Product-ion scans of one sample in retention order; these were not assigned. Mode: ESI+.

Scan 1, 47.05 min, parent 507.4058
241.1390=49
271.1723=33
387.3989=33
409.4074=80
419.4530=39
447.4276=79
451.4055=56
471.4353=142
477.2420=40
479.4916=29
488.6774=38
489.5783=999
490.5377=117
495.2427=35

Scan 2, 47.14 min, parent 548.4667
237.2685=169
264.3193=134
306.2312=120
313.3546=378
403.3599=114
447.5496=108
485.4944=130
488.5934=163
493.4459=392
503.4845=209
530.5632=999
531.4728=440
539.9876=292
540.5901=145

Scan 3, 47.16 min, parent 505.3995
130.1201=568
175.1608=232
235.2563=272
293.2934=360
430.8193=411
431.4578=288
432.5066=257
447.3794=407
473.8540=396
477.5373=242
486.8095=372
488.5111=999
489.4776=318
496.8919=669

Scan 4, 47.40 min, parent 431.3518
118.0491=212
165.0042=356
166.0203=340
167.0409=464
205.0787=64
206.0798=65
207.0854=135
221.1648=73
235.1220=52
314.3428=999
318.9779=95
320.9432=137
403.4043=229
413.4053=426

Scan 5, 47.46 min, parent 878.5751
287.0099=583
538.1116=70
790.6763=109
791.6543=999
792.6596=254
793.6262=727
819.8347=164
820.5233=68
827.8385=83
844.4178=229
848.2126=72
853.0107=91
860.7784=508
861.7438=157

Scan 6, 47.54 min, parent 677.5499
124.9998=17
184.0733=999
185.0768=290
186.0776=131

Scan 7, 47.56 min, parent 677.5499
184.0325=999
185.0007=381
186.0416=176
565.4594=27
621.4935=23
659.7295=174

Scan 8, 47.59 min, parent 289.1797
88.0845=151
106.0474=790
124.0528=87
163.0738=216
165.0400=96
173.0276=96
191.1944=171
228.2495=143
229.0597=132
233.0741=145
253.3166=270
258.7582=279
261.2858=228
271.2623=999

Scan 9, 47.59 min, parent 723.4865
146.9821=43
184.0733=999
185.0772=125
215.9477=30
231.1981=33
231.9144=32
257.3127=29
540.4737=233
664.4660=71

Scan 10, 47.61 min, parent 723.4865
183.9966=325
364.3864=101
365.2888=85
538.5234=511
541.4374=228
599.6353=119
625.5425=205
647.4610=63
663.6240=68
664.6172=954
665.5721=999
704.7819=107
705.6105=169
706.6171=150

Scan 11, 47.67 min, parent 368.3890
106.1458=133
135.0728=98
137.1139=113
139.1310=78
185.1826=85
193.1923=159
240.2964=127
242.3008=172
298.3026=89
308.3525=135
332.2712=254
340.3831=168
350.3993=999
353.3026=93

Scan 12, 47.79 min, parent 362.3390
90.9829=44
112.1451=42
114.0836=44
115.0393=43
193.1692=40
194.1855=47
205.8011=41
282.2959=43
362.3399=999

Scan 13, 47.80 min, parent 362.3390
113.1394=124
173.1776=148
189.1030=394
194.9321=151
250.1455=99
288.3120=177
302.2927=259
304.3439=243
306.2727=308
307.2495=999
321.1980=156
331.2131=100
345.3336=857
348.1265=187

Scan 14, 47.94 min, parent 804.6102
183.9944=999
522.5431=17
540.5012=19
619.7675=43
636.5107=61
663.7380=20
707.6435=13
717.5842=507
718.6185=97
744.6367=17
745.6897=27
761.5372=19
786.6459=210
787.6584=33

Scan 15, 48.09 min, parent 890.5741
287.0187=310
614.8185=162
629.7367=359
630.7625=556
705.6282=188
722.7590=227
785.6332=353
803.6873=285
813.5899=498
814.7486=189
831.5590=614
832.6891=451
859.1597=212
872.8152=999

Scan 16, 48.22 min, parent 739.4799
184.0803=38
265.3348=134
321.2081=44
475.3547=36
503.3840=140
556.6719=57
598.6536=80
603.6525=158
663.7381=32
680.5312=999
681.6450=40
694.5889=62
721.7620=109
722.6992=33

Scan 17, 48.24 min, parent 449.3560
86.0825=100
99.1073=193
100.1245=105
141.0405=852
142.0345=633
143.0591=134
148.9128=87
289.0850=392
290.1741=959
291.1373=999
307.1742=106
308.1887=203
309.2033=250
431.4259=354

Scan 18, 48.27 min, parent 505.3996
137.0423=104
265.3056=89
281.2668=81
365.4518=104
431.1711=175
447.5020=78
448.4133=76
459.3637=95
460.4825=195
463.7266=97
469.5517=78
487.4367=999
488.4389=243
497.4647=101

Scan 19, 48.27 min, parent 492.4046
133.9685=33
149.0234=659
192.8262=45
211.8664=39
236.2361=155
252.2321=56
252.2686=124
264.2683=999
282.2780=170
285.2149=46
296.8153=35
401.2317=44
469.8219=40
474.4677=123

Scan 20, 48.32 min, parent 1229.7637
520.5899=87
521.7284=136
539.5369=148
724.6298=86
750.8007=99
782.6286=76
938.7502=999
1008.8575=201
1067.6720=122
1097.9935=117
1151.9678=109
1169.8379=157
1171.8136=101
1211.9030=184

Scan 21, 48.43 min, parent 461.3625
83.0790=113
85.1190=425
99.0556=461
141.0775=789
148.9722=147
155.0647=409
167.0197=93
289.1020=590
301.9733=26
303.1555=430
307.2154=999
321.1980=770
403.4878=23
443.4870=117

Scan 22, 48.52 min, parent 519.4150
281.1034=35
297.2708=68
309.3440=46
311.2155=61
448.7277=59
459.3820=55
461.4656=44
463.7762=64
473.4512=47
474.4926=108
483.5742=44
501.5131=999
502.4278=128
511.2263=44

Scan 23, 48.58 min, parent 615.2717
137.0981=18
221.2706=18
239.2015=355
240.2285=135
241.2139=126
340.1332=77
341.0407=43
342.0530=176
596.7451=97
597.7261=395
598.3503=999

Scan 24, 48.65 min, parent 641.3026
270.2402=52
341.3687=74
353.3468=364
354.3040=480
355.3522=124
495.4508=108
516.4667=64
517.4562=999
580.9042=59
585.4425=269
596.4722=53
622.6511=69
623.5692=259
624.5963=136

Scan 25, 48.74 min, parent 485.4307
93.8874=29
119.9484=32
142.9763=30
244.7299=32
262.0478=31
264.1285=31
317.1317=55
373.1925=339
374.2047=40
427.8021=34
429.2554=999
430.2570=75

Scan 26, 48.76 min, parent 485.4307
330.3209=58
359.3154=100
373.3286=73
425.4678=79
427.4157=133
429.3390=999
430.4071=306
437.5372=54
439.4994=92
440.6622=88
449.5220=98
466.8434=115
467.5359=379
468.5020=263

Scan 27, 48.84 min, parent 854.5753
184.0556=71
314.3402=92
597.6060=28
655.6516=34
669.6682=58
700.2525=39
767.5844=999
768.5624=83
795.6361=47
796.8632=42
820.7164=130
823.0798=35
836.7809=211
837.6616=61

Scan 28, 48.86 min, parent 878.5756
301.2548=188
617.7074=346
724.7122=265
761.7589=187
770.5721=574
790.9711=198
791.6658=589
792.7820=432
817.6810=203
818.7602=190
820.6606=661
832.6003=201
860.7202=999
861.9520=239

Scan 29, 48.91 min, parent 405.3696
247.1843=11
293.2510=999
294.2812=86
347.4221=15
369.4200=17
387.3839=132
388.4277=15

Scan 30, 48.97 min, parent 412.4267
109.1016=31
133.9119=33
142.9144=28
171.0051=77
189.0157=236
208.2600=26
219.1361=31
239.2634=28
275.2555=40
280.9671=27
301.1407=999
326.3441=48
394.4037=95

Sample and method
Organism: Homo sapiens
MS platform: LTQ Orbitrap Velos
Sample: treatment: mock infection (no virus); time: 48 h; method: lipidomics LC-MS/MS, positive mode, HSS T3, LTQ Orbitrap Velos; material: primary lung fibroblasts
Study: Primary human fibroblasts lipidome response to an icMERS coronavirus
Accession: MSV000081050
